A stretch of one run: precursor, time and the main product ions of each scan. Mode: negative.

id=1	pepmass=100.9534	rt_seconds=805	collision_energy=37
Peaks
84.951:100,
57.035:13

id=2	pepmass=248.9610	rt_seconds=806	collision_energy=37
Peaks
98.949:100,
126.905:10,
112.986:5

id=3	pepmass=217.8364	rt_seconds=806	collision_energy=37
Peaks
217.837:100,
126.905:42,
72.695:3,
182.201:3,
121.228:3,
103.525:3,
89.255:3,
54.474:3

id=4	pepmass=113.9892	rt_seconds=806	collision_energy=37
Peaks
98.434:100,
53.429:94

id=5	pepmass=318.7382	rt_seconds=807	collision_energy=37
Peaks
318.739:100,
126.905:29,
298.320:4,
272.253:3,
73.096:3

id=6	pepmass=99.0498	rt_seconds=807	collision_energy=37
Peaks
82.954:100,
99.050:16

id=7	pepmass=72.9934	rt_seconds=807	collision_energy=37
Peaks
72.993:100,
52.371:65

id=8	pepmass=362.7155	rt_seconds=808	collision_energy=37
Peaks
362.716:100,
126.906:57,
72.171:8,
154.438:6,
199.944:6,
138.700:6,
312.460:6,
125.227:6,
173.252:5

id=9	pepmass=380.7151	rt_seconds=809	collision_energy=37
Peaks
126.905:100,
380.716:12

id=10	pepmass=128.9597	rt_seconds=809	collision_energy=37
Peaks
72.448:100,
87.279:85,
78.812:78,
70.461:78,
63.002:64

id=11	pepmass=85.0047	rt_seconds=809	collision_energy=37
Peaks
85.004:100,
72.538:19,
64.467:10,
73.346:9,
50.325:9

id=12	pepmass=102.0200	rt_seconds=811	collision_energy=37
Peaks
61.274:100

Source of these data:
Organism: Mus musculus
Instrument: Thermo Q Exactive Plus Orbitrap
Material: primary hepatocytes
Genotype: wild type
Treatment: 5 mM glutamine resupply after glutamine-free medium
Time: 60 min after glutamine
This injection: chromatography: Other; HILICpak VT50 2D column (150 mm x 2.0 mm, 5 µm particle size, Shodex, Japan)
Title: GLS2KO vs WT mouse hepatocytes
Accession: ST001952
